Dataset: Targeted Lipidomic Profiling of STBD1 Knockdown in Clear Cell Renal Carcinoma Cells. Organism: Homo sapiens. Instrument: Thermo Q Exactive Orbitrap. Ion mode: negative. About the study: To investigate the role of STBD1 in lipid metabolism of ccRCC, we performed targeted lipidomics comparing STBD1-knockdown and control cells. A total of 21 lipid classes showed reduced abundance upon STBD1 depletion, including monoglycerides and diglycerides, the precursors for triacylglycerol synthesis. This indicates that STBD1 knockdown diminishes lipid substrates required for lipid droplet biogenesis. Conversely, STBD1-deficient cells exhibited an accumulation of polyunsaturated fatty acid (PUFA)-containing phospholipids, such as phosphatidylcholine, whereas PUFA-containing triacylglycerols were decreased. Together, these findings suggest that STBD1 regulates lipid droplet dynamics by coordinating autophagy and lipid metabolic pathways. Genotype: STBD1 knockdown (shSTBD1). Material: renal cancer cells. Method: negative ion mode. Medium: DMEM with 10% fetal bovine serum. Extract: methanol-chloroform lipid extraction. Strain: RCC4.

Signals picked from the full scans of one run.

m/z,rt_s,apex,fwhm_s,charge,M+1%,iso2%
663.8477,806,1.8e4,28,-,-,-
720.6529,806,1.7e4,8,-,-,-
208.0648,806,1.6e4,13,-,-,-
830.5926,806,1.6e4,45,-,-,-
286.8620,806,1.5e4,38,-,-,-
228.1605,806,1.2e4,45,-,-,-
728.6347,807,3.8e4,7,-,-,-
954.7632,807,3.3e4,7,-,-,-
723.6268,809,1.1e5,8,-,-,-
712.6491,809,1.0e5,5,1,49,-
702.6189,809,8.8e4,8,-,-,-
820.6141,809,7.0e4,7,1,69,-
729.6372,809,4.8e4,8,1,47,-
740.5573,809,3.8e4,7,-,-,-
532.8670,809,1.2e4,46,-,-,-
852.6471,811,3.0e4,17,1,48,-
840.6497,811,3.0e4,8,1,73,-
269.1762,811,1.4e4,33,-,-,-
887.6955,812,4.2e4,8,-,-,-
980.7785,812,2.2e4,15,-,-,-
792.6071,812,1.7e4,8,-,-,-
740.8479,812,1.5e4,51,-,-,-
267.8483,812,1.3e4,31,-,-,-
794.5985,814,1.6e5,8,1,74,25
714.5417,814,1.3e5,8,1,54,92
938.6924,814,7.6e4,8,1,63,-
814.6347,814,6.1e4,10,1,49,-
748.6076,814,3.7e4,7,-,-,-
882.6217,814,2.0e4,7,-,-,-
331.1769,814,1.3e4,22,-,-,-
501.8622,814,1.2e4,30,-,-,-
682.8266,814,1.2e4,18,-,-,-
1046.7744,816,9.8e4,7,1,61,24
784.6240,816,8.4e4,12,1,51,-
700.6014,816,5.9e4,7,1,52,-
710.6308,816,5.2e4,8,-,-,-
859.6921,816,2.5e4,15,-,-,-
732.6290,816,2.2e4,8,-,-,-
742.6578,816,1.7e4,7,-,-,-
762.7738,816,1.4e4,45,-,-,-
579.8730,816,1.2e4,45,-,-,-
920.5980,816,1.2e4,8,-,-,-
852.6112,817,2.1e4,10,-,-,-
662.8313,817,1.7e4,51,-,-,-
628.7974,819,1.4e4,31,-,-,-
375.8784,821,1.4e4,51,-,-,-
671.5658,822,7.4e4,7,-,-,-
1085.7798,822,1.7e4,12,1,73,-
241.9464,822,1.2e4,30,-,-,-
638.8257,824,2.6e4,53,-,-,-
215.8683,824,2.2e4,33,-,-,-
279.8569,824,1.8e4,51,-,-,-
774.8017,824,1.8e4,45,-,-,-
205.9881,824,1.5e4,31,-,-,-
328.1690,824,1.3e4,21,-,-,-
307.8520,824,1.3e4,28,-,-,-
299.9611,824,1.3e4,25,-,-,-
760.6234,824,1.2e4,10,-,-,-
713.5760,826,1.3e5,8,1,46,-
712.5797,826,3.1e4,7,-,-,-
703.5477,826,2.6e4,7,1,62,-
900.6709,826,2.1e4,18,-,-,-
692.8547,826,1.6e4,51,-,-,-
231.8712,826,1.5e4,23,-,-,-
386.8628,826,1.2e4,43,-,-,-
854.6268,826,1.2e4,7,-,-,-
786.6392,827,5.3e4,12,1,49,-
459.8850,827,2.0e4,53,-,-,-
562.8239,827,1.4e4,51,-,-,-
429.8602,827,1.4e4,46,-,-,-
257.8194,829,2.0e4,51,-,-,-
720.7923,829,1.3e4,12,-,-,-
708.6522,831,6.1e4,7,-,-,-
698.6234,831,4.6e4,7,-,-,-
942.7178,832,8.8e4,21,1,63,21
872.7203,832,7.5e4,12,1,60,-
823.7667,832,5.6e4,170,-,-,-
862.6906,832,4.3e4,7,-,-,-
890.6853,832,3.0e4,23,1,55,-
694.7868,832,1.3e4,48,-,-,-
699.6265,834,6.5e4,8,-,-,-
796.6141,834,3.7e4,5,1,76,-
1006.7850,834,3.5e4,10,1,77,-
947.7729,834,2.8e4,53,-,-,-
1010.7052,834,2.4e4,13,1,65,-
205.8394,834,1.6e4,53,-,-,-
1078.6938,834,1.3e4,13,-,-,-
869.7146,834,1.3e4,25,-,-,-
792.6165,834,1.3e4,10,-,-,-
782.6883,836,3.4e4,7,-,-,-
772.6600,836,3.4e4,7,-,-,-
317.8307,836,1.5e4,33,-,-,-
226.9624,836,1.2e4,15,-,-,-
834.6297,837,1.5e5,6,-,-,-
754.5727,837,1.0e5,6,-,-,-
918.8072,837,1.4e4,51,-,-,-
1052.6766,837,1.2e4,16,-,-,-
854.6646,839,1.5e5,10,1,53,-
916.7019,839,1.1e5,19,1,59,-
1037.7802,839,4.1e4,15,-,-,-
922.6531,839,3.5e4,6,-,-,-
836.6342,839,3.0e4,6,-,-,-
560.8094,839,1.8e4,53,-,-,-
227.1287,840,4.3e4,16,-,-,-
667.5139,840,3.9e4,219,-,-,-
248.9860,840,3.1e4,54,-,-,-
734.4975,840,3.0e4,40,-,-,-
443.8660,840,2.6e4,41,-,-,-
508.8767,840,2.1e4,21,-,-,-
844.6794,840,1.7e4,18,-,-,-
952.7069,842,1.5e5,6,1,44,-
901.7101,842,6.8e4,6,-,-,-
806.6193,842,6.4e4,6,1,58,-
833.7954,842,6.0e4,144,1,61,-
668.6120,842,5.8e4,8,-,-,-
718.8562,842,4.2e4,98,-,-,-
1168.5863,842,3.6e4,10,-,-,-
322.9047,842,3.6e4,13,-,-,-
786.8441,842,3.4e4,71,-,-,-
341.2697,842,2.8e4,11,-,-,-
393.8936,842,2.7e4,13,-,-,-
630.8114,842,2.7e4,18,-,-,-
215.1649,842,2.5e4,11,-,-,-
429.1511,842,2.5e4,13,-,-,-
299.2232,842,2.5e4,15,-,-,-
210.9493,842,2.4e4,13,-,-,-
600.8549,842,2.2e4,16,-,-,-
1032.6111,844,1.2e5,8,1,65,-
733.6451,844,1.1e5,6,1,65,-
773.4951,844,1.0e5,10,-,-,-
775.4935,844,8.9e4,6,-,-,-
792.8608,844,7.2e4,16,-,-,-
782.8322,844,6.1e4,81,-,-,-
1011.7628,844,5.9e4,11,1,45,-
1100.6004,844,5.6e4,5,-,-,-
669.6153,844,4.4e4,11,-,-,-
254.9166,844,4.0e4,11,-,-,-
400.9093,844,3.8e4,11,-,-,-
255.2330,844,3.7e4,23,-,-,-
474.3096,844,3.5e4,13,-,-,-
984.6893,844,3.3e4,20,-,-,-
511.8531,844,3.0e4,11,-,-,-
825.7656,844,2.9e4,132,-,-,-
918.7090,844,2.9e4,20,-,-,-
390.8912,844,2.7e4,11,-,-,-
248.7593,844,2.7e4,6,-,-,-
206.9421,844,2.5e4,11,-,-,-
283.2644,844,2.3e4,21,-,-,-
227.0924,844,2.3e4,26,-,-,-
886.6085,845,7.0e4,10,1,45,-
650.8689,845,6.8e4,174,-,-,-
572.8529,845,4.9e4,190,-,-,-
537.9015,845,4.8e4,49,-,-,-
1022.5836,845,4.2e4,8,-,-,-
746.6454,845,3.9e4,10,-,-,-
954.5950,845,3.6e4,11,-,-,-
850.8205,845,2.5e4,84,-,-,-
239.1288,845,2.4e4,13,-,-,-
569.8475,845,1.6e4,43,-,-,-
566.9023,847,2.3e4,34,-,-,-
737.6424,850,2.8e4,6,-,-,-
947.7725,857,2.1e4,77,-,-,-
982.7937,860,1.5e5,7,1,58,21
712.6393,860,1.4e5,7,-,-,-
739.6588,860,6.5e4,7,-,-,-
972.7653,860,6.4e4,7,1,67,64
850.7846,860,3.3e4,85,-,-,-
756.5889,860,3.0e4,7,-,-,-
1004.7705,860,1.9e4,8,-,-,-
918.8074,860,1.6e4,34,-,-,-
886.7366,862,1.4e5,6,1,53,-
708.6520,862,9.4e4,6,-,-,-
876.7077,862,9.2e4,6,1,41,-
698.6233,862,5.5e4,8,-,-,-
954.7170,862,3.4e4,6,-,-,-
605.8890,862,2.6e4,103,-,-,-
589.9018,862,2.2e4,44,-,-,-
634.8900,862,1.5e4,95,-,-,-
730.8200,862,1.4e4,98,-,-,-
922.8195,862,1.4e4,22,-,-,-
650.6457,863,6.2e4,8,-,-,-
714.8445,863,5.9e4,153,1,16,-
785.5401,863,5.2e4,7,-,-,-
248.9854,863,3.0e4,39,-,-,-
440.8902,863,2.0e4,20,-,-,-
644.8523,863,2.0e4,13,-,-,-
517.8430,863,1.8e4,15,-,-,-
1048.7599,863,1.5e4,15,-,-,-
332.9224,863,1.4e4,74,-,-,-
808.8353,863,1.4e4,20,-,-,-
642.8381,863,1.4e4,79,-,-,-
832.6077,863,1.4e4,67,-,-,-
710.8263,863,1.3e4,40,-,-,-
461.8817,863,1.3e4,155,-,-,-
764.6392,865,1.4e5,7,1,46,-
1008.8093,865,1.3e5,7,1,76,20
656.8859,865,9.6e4,220,-,-,-
998.7808,865,7.9e4,7,1,56,38
980.7696,865,6.4e4,8,1,47,-
766.6952,865,3.2e4,7,1,59,-
